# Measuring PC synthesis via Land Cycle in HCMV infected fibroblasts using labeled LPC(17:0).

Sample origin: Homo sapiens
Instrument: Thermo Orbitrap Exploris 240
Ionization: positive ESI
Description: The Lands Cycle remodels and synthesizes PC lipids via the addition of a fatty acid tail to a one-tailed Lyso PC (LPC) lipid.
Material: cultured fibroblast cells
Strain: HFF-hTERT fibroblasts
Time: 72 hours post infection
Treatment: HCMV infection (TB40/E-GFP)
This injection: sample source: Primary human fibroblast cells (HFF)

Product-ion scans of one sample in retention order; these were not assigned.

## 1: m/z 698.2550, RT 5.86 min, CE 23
75.9349:217 202.0777:999 221.0844:538 239.0944:457 295.1032:470 369.1223:700 658.3622:241

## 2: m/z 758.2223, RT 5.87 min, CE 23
149.0450:97 167.0558:80 173.7853:31 184.0733:999 202.0775:142 221.0841:137 225.0435:71 239.0954:198 281.0515:242 295.1025:39 299.0619:878 341.0189:64 355.0701:316 359.0288:332 369.1234:50 415.0358:361 429.0888:533 489.0580:32 503.1073:503 655.9928:35 755.6205:32 758.2244:53

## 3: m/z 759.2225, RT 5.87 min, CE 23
149.0448:47 167.0558:57 184.0733:999 185.0771:48 202.0778:92 221.0846:61 239.0952:75 281.0511:126 282.0522:47 295.1034:46 299.0619:343 300.0627:149 355.0697:110 356.0714:99 359.0282:103 360.0293:63 415.0370:91 416.0392:77 429.0881:122 430.0898:187 503.1089:77 504.1078:155

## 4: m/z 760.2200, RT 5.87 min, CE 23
149.0449:32 160.1324:31 184.0733:999 185.0771:50 202.0778:59 239.0954:50 281.0521:69 299.0617:147 300.0628:52 301.0598:74 355.0699:65 357.0683:62 359.0293:35 361.0277:48 415.0358:39 416.0373:36 417.0327:50 429.0891:78 430.0888:44 431.0871:110 503.1063:34 505.1057:123 742.5381:82

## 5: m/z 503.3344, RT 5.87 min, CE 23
63.0559:10 139.0340:9 149.0451:14 160.0901:9 167.0556:19 202.0776:47 203.8369:9 254.2334:9 256.0126:9 281.0526:12 299.0620:54 313.8172:10 359.0283:10 367.4369:9 379.2279:10 415.0365:36 416.0362:18 429.2616:20 459.3427:13 471.4028:12 489.4157:15 503.3341:999

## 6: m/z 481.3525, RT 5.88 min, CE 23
117.9821:242 123.0122:237 202.0777:999 203.0810:249 356.3142:261 427.9034:288

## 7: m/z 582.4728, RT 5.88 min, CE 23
102.1277:773 179.8819:258 202.0781:999 323.1909:230 428.2602:280 460.7123:235 471.9826:234

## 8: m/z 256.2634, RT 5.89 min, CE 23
256.2632:999

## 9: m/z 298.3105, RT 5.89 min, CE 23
202.0777:13 298.3105:999

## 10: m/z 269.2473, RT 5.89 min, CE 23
77.0555:237 133.1156:223 202.0779:999 269.2457:392

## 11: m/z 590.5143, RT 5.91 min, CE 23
65.0825:7 179.1553:8 189.0324:7 202.0779:33 232.0645:7 312.3258:29 353.1011:6 475.6711:8 590.5139:999

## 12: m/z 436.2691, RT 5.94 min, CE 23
63.0869:199 79.9290:189 94.9545:229 151.0859:206 202.0781:999 212.8226:209 236.2699:233

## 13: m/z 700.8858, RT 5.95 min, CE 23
202.0779:46 226.0684:35 314.0848:999 315.0888:71 691.8792:31 692.3814:32 700.8859:466

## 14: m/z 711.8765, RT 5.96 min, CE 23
202.0780:32 206.0623:7 213.1122:8 226.0683:18 314.0851:11 336.0667:201 337.0694:9 360.1903:7 702.8723:106 703.3734:45 711.8769:999

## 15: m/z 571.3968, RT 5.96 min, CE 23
202.0777:23 571.3966:999

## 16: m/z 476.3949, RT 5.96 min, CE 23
105.9342:129 128.1338:145 202.0780:999 223.9267:146 227.8953:169 249.1849:128 256.2392:147

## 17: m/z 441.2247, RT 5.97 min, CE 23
69.9062:12 86.9668:12 195.1758:14 202.0776:51 267.9554:12 347.8774:12 441.2246:999

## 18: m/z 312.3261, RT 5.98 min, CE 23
312.3260:999

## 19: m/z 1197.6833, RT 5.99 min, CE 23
202.0777:12 264.2687:6 336.0667:168 520.5065:10 884.6066:152 885.6093:26 906.5882:7 1175.6987:12 1179.6725:198 1180.6749:18 1197.6833:999

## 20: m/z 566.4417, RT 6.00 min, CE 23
121.9960:210 135.1604:270 202.0781:999 241.1842:224 278.1722:207 372.9611:216 566.4376:330

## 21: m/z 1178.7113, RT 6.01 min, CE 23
138.0530:48 202.0780:233 258.8015:45 264.2690:553 274.0926:116 314.0846:119 406.4264:56 490.4995:53 500.2014:51 502.4977:253 520.5087:999 521.5126:159 557.3572:52 574.5612:52 682.5644:100 844.6191:67 870.6119:176 884.6089:225 885.6119:205 886.6118:294 887.6159:339 888.6188:510 1161.6962:87 1178.7120:120

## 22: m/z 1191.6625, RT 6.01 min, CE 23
141.1880:13 202.0777:50 261.0280:28 321.0489:45 321.8766:12 336.0661:14 445.5432:11 542.2999:295 543.3002:14 636.7197:11 644.3401:11 662.3386:11 694.9394:11 780.5329:26 882.5601:25 884.6057:177 885.6107:61 892.5979:15 893.5881:11 900.5801:293 901.5831:35 909.3161:10 949.6772:11 961.6968:11 988.5877:14 1173.6614:35 1183.6915:15 1191.6703:999

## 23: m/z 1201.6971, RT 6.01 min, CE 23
202.0779:82 336.0672:46 722.5504:36 884.6074:708 885.6093:153 892.5916:73 910.6039:999 911.6056:55 1157.7147:41 1175.7026:32 1183.6897:181 1197.6753:45 1198.6958:32 1201.6980:817

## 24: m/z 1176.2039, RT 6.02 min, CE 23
884.6066:999 885.6101:487

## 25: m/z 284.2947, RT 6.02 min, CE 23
202.0775:7 284.2946:999

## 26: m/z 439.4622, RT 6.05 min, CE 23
107.0064:123 134.1764:154 167.0468:144 202.0775:999 233.1983:131 268.1979:139 339.2313:145 363.1663:133

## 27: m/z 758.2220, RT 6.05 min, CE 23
149.0451:108 164.1047:31 167.0556:78 184.0734:999 185.0775:33 202.0784:102 221.0844:141 225.0439:35 239.0948:166 260.7621:31 281.0510:311 295.1031:65 299.0617:754 341.0196:87 355.0702:369 359.0284:257 415.0367:327 429.0885:514 430.0889:42 503.1074:479 563.0746:37 617.5121:67 620.8185:34 699.4570:37 740.5253:88 758.2243:91

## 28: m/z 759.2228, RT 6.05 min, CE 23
149.0449:37 184.0733:999 185.0780:35 202.0782:104 221.0849:67 239.0955:73 240.0956:42 281.0515:94 282.0529:88 296.1039:36 299.0617:330 300.0622:165 341.0179:46 342.0208:39 355.0707:102 356.0714:71 359.0294:114 360.0291:99 415.0370:116 416.0372:150 429.0892:181 430.0892:184 503.1082:83 504.1101:186 618.5156:38 740.5244:46 741.5273:73 759.2197:52

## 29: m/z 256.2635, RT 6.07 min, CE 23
202.0777:6 256.2635:999

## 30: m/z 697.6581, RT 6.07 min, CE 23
74.9925:180 82.0471:184 90.9768:211 184.0740:336 202.0779:999 221.0848:379 239.0960:357 295.1029:260 329.2430:602 360.3247:209 369.1219:197 629.4812:214

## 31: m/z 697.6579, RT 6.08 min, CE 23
86.0090:214 88.0721:186 89.9148:160 121.8602:195 184.0737:809 192.9025:191 202.0777:999 221.0851:391 239.0956:505 295.1038:566 369.1219:737 394.4589:198

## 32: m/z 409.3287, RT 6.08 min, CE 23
75.0417:15 84.0425:17 96.1163:15 109.0113:16 109.9440:15 138.9494:14 146.1308:15 202.0781:78 409.3289:999

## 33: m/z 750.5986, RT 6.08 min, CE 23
184.0734:999 185.0774:62 202.0776:89

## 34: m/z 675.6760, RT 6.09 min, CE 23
120.0293:53 184.0734:999 202.0776:190 334.9147:51 340.3493:78 403.6995:47 537.8232:52

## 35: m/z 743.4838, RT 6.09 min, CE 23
184.0738:99 202.0786:160 313.2742:52 335.8823:56 339.2898:62 405.2009:456 431.2170:576 433.2329:664 454.2972:45 459.2489:617 497.5502:46 602.5246:95 743.4826:999

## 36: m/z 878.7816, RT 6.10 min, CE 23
145.9151:96 184.0736:182 202.0773:445 220.8670:84 270.1745:98 283.0198:371 321.3155:239 338.3420:999 369.3003:299 397.3310:787 480.3112:105 582.4087:93 586.4642:100 619.4694:151

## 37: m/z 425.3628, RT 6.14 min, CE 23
52.8964:13 57.0699:39 67.0540:17 71.0854:24 81.0698:91 83.0854:15 95.0854:29 99.0805:21 110.1276:14 127.1117:42 155.1427:97 181.9610:14 183.1743:37 196.7782:13 204.7634:14 304.9990:14 425.3655:999

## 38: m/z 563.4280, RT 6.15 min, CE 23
202.0780:5 563.4276:999

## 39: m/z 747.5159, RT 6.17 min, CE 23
184.0733:999 185.0771:82 202.0779:174 242.9897:41 289.7184:34 304.2687:36 311.7997:36 339.2877:42 379.3904:40 729.5253:48

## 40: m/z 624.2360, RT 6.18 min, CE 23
68.9334:154 109.0788:162 159.9662:184 202.0776:999 212.0359:159 239.0943:177

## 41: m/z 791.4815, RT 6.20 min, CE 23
184.0733:103 202.0777:27 203.0817:8 404.1950:7 435.1870:14 463.2220:17 587.2029:8 605.5496:30 606.5542:97 656.2880:8 791.4808:999

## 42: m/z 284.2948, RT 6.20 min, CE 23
202.0775:7 284.2946:999

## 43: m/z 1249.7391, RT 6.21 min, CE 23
884.6027:6 1249.7393:999

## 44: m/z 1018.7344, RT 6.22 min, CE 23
172.0472:213 182.8493:225 193.1989:202 202.0779:999 235.2947:207 376.1065:209 434.8719:204 865.5001:246 912.9864:269

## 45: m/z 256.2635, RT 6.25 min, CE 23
256.2634:999

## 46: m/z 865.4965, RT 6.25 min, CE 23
184.0728:5 202.0777:10 481.2306:5 509.2033:11 527.2163:6 865.4964:999

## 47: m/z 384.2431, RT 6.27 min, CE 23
140.0548:308 201.8479:243 202.0780:999 298.9713:301 329.9543:262 342.6853:255

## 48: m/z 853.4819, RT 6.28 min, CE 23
90.9594:8 155.9371:7 155.9450:9 166.0771:8 184.0734:32 202.0777:32 203.0828:7 216.0219:8 286.9904:215 342.8676:9 356.0722:11 497.1582:9 733.4167:10 820.2231:10 853.4816:999

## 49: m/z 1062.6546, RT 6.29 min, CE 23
202.0779:17 1062.6550:999

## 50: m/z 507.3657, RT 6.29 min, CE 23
60.9977:10 104.9752:11 202.0779:53 326.2693:11 507.3651:999

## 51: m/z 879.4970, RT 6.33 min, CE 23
202.0779:9 286.9904:193 575.5040:8 879.4969:999
